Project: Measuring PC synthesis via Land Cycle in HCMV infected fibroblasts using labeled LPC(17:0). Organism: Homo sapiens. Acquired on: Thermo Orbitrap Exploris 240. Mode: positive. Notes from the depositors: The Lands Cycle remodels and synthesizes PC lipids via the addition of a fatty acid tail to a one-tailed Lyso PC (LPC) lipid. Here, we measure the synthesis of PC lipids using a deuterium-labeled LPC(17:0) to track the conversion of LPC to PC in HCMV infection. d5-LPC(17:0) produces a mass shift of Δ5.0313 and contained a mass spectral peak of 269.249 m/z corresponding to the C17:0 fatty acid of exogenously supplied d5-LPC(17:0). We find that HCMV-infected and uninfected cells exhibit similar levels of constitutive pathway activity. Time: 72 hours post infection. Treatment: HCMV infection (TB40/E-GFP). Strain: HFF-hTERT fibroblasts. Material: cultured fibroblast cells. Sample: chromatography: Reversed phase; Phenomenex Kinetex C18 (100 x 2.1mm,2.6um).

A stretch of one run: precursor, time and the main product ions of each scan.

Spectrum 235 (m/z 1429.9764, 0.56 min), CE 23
156.118 : 0.608, 164.970 : 0.560, 178.980 : 0.588, 228.961 : 1.000, 228.974 : 0.826, 346.835 : 0.559, 1247.540 : 0.657

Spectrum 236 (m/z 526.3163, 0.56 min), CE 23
240.954 : 0.854, 306.807 : 1.000, 325.691 : 0.871, 400.888 : 0.895

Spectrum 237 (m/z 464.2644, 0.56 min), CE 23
75.085 : 0.829, 76.063 : 0.902, 111.015 : 0.820, 175.869 : 0.946, 231.931 : 0.788, 296.061 : 1.000, 296.097 : 0.928

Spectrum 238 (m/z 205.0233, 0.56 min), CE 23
88.978 : 0.148, 205.023 : 1.000

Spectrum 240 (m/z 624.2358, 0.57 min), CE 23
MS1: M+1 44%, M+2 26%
130.959 : 0.944, 139.094 : 0.960, 210.791 : 0.943, 265.879 : 0.927, 395.339 : 1.000, 409.048 : 0.927

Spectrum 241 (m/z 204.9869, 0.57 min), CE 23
72.062 : 0.111, 77.915 : 0.108, 88.978 : 0.200, 89.122 : 0.110, 138.036 : 0.126, 195.920 : 0.109, 204.987 : 1.000

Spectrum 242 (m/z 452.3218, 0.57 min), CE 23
140.935 : 0.930, 228.968 : 1.000, 244.912 : 0.834, 268.499 : 0.832, 288.571 : 0.797

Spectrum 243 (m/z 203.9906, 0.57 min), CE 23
48.971 : 0.118, 88.978 : 0.164, 203.991 : 1.000

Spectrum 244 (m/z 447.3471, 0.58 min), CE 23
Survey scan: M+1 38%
63.050 : 0.586, 202.198 : 0.494, 263.781 : 0.585, 429.146 : 1.000

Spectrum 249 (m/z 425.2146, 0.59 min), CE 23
68.087 : 0.187, 228.967 : 0.244, 407.162 : 0.186, 425.216 : 1.000

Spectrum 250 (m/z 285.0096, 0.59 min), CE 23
78.068 : 0.853, 134.977 : 1.000, 228.968 : 0.757, 242.183 : 0.877, 262.308 : 0.853

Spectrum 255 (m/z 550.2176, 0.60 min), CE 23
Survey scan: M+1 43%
92.127 : 0.922, 95.067 : 1.000, 102.007 : 0.863, 120.082 : 0.805, 172.996 : 0.824, 178.113 : 0.820, 179.179 : 0.913, 197.104 : 0.813, 228.965 : 0.945, 509.892 : 0.883

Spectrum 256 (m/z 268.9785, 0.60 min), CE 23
55.402 : 0.848, 61.325 : 0.852, 66.522 : 0.881, 66.582 : 0.858, 71.286 : 0.934, 74.440 : 0.832, 77.262 : 0.897, 107.475 : 0.863, 107.593 : 1.000, 119.324 : 0.982, 142.184 : 0.915, 156.834 : 0.945, 193.705 : 0.892, 222.366 : 0.921

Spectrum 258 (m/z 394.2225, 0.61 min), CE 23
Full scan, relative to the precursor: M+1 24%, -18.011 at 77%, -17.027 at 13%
129.999 : 0.808, 155.073 : 0.939, 212.145 : 0.913, 219.813 : 0.835, 228.969 : 1.000, 296.096 : 0.852, 345.840 : 0.857, 378.673 : 0.917

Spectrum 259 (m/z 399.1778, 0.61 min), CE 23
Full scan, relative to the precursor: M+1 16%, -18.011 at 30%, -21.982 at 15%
252.258 : 0.022, 324.405 : 0.020, 399.178 : 1.000

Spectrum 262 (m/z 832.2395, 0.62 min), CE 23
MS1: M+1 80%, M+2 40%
124.139 : 0.087, 147.096 : 0.091, 202.089 : 0.170, 221.084 : 0.152, 281.051 : 0.103, 299.062 : 0.332, 330.931 : 0.097, 355.070 : 1.000, 415.035 : 0.136, 429.088 : 0.128, 439.445 : 0.103, 645.665 : 0.104

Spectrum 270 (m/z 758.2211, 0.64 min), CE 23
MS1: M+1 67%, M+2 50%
80.948 : 0.096, 90.052 : 0.064, 142.105 : 0.060, 149.045 : 0.077, 167.056 : 0.063, 202.066 : 0.095, 221.085 : 0.229, 225.043 : 0.110, 239.095 : 0.235, 281.051 : 0.276, 295.103 : 0.095, 299.062 : 1.000, 355.070 : 0.442, 359.028 : 0.314, 415.036 : 0.436, 417.094 : 0.060, 429.088 : 0.506, 503.108 : 0.532

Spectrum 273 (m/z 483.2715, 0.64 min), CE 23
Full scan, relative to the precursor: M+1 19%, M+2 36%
76.942 : 0.728, 84.062 : 0.710, 93.017 : 0.754, 141.124 : 0.839, 153.981 : 0.883, 228.962 : 1.000, 351.060 : 0.820, 471.687 : 0.788

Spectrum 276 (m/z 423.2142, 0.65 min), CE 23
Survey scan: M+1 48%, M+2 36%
69.050 : 0.056, 130.844 : 0.051, 228.967 : 0.090, 237.193 : 0.048, 288.688 : 0.052, 358.031 : 0.054, 423.214 : 1.000

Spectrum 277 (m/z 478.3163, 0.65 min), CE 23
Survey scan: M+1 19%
54.951 : 0.422, 68.908 : 0.422, 73.889 : 0.494, 88.978 : 0.527, 115.003 : 0.453, 188.820 : 0.472, 202.089 : 1.000, 225.266 : 0.490, 228.967 : 0.753, 240.997 : 0.457, 247.941 : 0.489, 298.049 : 0.505, 384.224 : 0.462, 408.304 : 0.432

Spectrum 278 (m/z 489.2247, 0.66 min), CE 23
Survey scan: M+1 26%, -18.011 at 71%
228.965 : 0.120, 254.955 : 0.054, 298.821 : 0.055, 400.907 : 0.052, 489.225 : 1.000

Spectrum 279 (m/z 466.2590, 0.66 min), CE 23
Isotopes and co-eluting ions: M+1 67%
138.173 : 0.636, 228.962 : 1.000, 228.974 : 0.716, 413.819 : 0.595

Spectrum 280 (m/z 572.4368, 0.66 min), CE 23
89.060 : 1.000, 103.986 : 0.932, 127.857 : 0.954, 191.807 : 0.759, 222.096 : 0.769, 227.050 : 0.778, 228.966 : 0.968, 275.967 : 0.897, 402.488 : 0.865, 421.073 : 0.862, 441.053 : 0.936, 555.156 : 0.865

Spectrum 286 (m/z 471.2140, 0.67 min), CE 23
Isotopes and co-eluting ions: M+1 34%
161.842 : 0.137, 170.796 : 0.146, 194.971 : 0.148, 203.802 : 0.131, 333.680 : 0.120, 471.214 : 1.000

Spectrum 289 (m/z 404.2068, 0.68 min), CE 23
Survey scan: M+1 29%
57.953 : 0.593, 72.973 : 0.661, 85.067 : 0.647, 95.969 : 0.745, 117.086 : 0.645, 228.966 : 1.000, 319.054 : 0.658, 398.323 : 0.604

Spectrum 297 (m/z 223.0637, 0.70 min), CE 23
141.813 : 0.163, 178.193 : 0.180, 187.878 : 0.195, 192.129 : 0.188, 202.089 : 0.328, 216.949 : 0.172, 223.064 : 1.000

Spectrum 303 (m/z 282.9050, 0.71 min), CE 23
77.102 : 0.847, 143.105 : 1.000, 153.173 : 0.892

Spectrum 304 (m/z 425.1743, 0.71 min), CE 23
68.882 : 0.275, 351.767 : 0.298, 363.785 : 0.354, 425.175 : 1.000

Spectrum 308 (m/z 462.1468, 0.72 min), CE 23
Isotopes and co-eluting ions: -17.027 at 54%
68.992 : 0.254, 81.905 : 0.224, 115.081 : 0.213, 125.030 : 0.266, 180.071 : 0.226, 202.089 : 0.449, 228.960 : 1.000, 228.975 : 0.406, 252.929 : 0.225, 267.309 : 0.218, 449.300 : 0.264

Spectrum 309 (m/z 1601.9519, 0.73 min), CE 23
151.817 : 0.811, 160.499 : 0.706, 201.070 : 0.716, 211.112 : 0.891, 228.962 : 1.000, 364.307 : 0.730, 371.153 : 0.840, 415.755 : 0.861, 429.861 : 0.716, 462.459 : 0.807, 478.925 : 0.831, 536.972 : 0.784, 880.020 : 0.877
